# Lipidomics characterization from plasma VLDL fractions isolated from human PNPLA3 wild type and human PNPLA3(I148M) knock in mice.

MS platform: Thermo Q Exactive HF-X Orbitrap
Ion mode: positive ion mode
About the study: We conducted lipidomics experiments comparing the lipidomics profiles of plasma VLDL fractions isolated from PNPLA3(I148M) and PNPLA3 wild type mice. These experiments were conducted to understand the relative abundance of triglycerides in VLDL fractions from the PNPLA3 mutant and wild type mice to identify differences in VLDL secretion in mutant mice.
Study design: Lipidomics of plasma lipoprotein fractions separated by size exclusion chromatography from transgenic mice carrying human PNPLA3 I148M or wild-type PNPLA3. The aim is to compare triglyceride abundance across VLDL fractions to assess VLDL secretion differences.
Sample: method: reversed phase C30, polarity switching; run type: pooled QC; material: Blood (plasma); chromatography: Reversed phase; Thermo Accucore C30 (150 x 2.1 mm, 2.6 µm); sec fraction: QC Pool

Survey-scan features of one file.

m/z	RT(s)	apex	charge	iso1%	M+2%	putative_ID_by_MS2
1378.3843	1115	5.2e6	1	111	90
1377.3812	1115	3.5e6	-	-	-
1392.3992	1115	1.4e6	-	-	-
1394.3989	1115	1.1e6	1	64	45
1350.3712	1115	1.2e8	1	133	-
1359.3664	1115	2.0e6	1	40	17
1383.3853	1116	1.1e6	1	52	-
943.7565	1117	4.7e6	1	39	-
947.7084	1117	1.3e6	1	66	-
992.7687	1118	4.3e6	1	74	31	C65H98O6 [M+NH4]+
942.7531	1119	7.0e6	-	-	-	C61H96O6 [M+NH4]+
892.7381	1123	2.0e6	1	61	-	C57H94O6 [M+NH4]+
968.7696	1132	8.1e6	1	68	-	C63H98O6 [M+NH4]+
973.7250	1132	1.1e6	1	75	30
918.7540	1137	6.7e6	1	67	-
944.7696	1143	1.8e7	1	70	-	C61H98O6 [M+NH4]+
949.7249	1143	2.2e6	1	66	23
868.7381	1151	3.2e6	1	67	-	C55H94O6 [M+NH4]+
994.7849	1151	2.9e6	1	73	39	C65H104NO6+
818.7223	1154	2.6e6	1	60	18
844.7379	1159	5.9e6	1	58	19	TG 50:4, C53H94O6 [M+NH4]+
875.7089	1160	1.8e6	1	64	-	C55H96O6 [M+Na]+
970.7847	1163	7.3e6	1	70	-	C63H104NO6+
899.7090	1163	1.2e6	-	-	-
894.7537	1164	1.1e7	1	62	-
972.7966	1164	2.2e6	-	-	-	C63H106NO6+
870.7536	1166	1.8e7	1	62	-	TG 52:5, C55H96O6 [M+NH4]+
946.7847	1173	2.5e7	1	69	-
920.7693	1173	3.9e7	1	67	-
925.7245	1173	3.8e6	-	-	-
951.7402	1173	2.5e6	1	68	23
926.7282	1175	2.5e6	-	-	-
885.7724	1177	1.2e6	-	-	-
934.7849	1177	1.1e6	1	67	-	C60H100O6 [M+NH4]+
858.7535	1179	2.2e6	1	62	-	TG 51:4, C54H96O6 [M+NH4]+
884.7691	1179	1.8e6	-	-	-
973.8023	1179	1.4e6	-	-	-
896.7692	1184	3.1e7	1	63	-
901.7243	1184	3.4e6	1	62	-
927.7394	1184	2.7e6	1	59	-
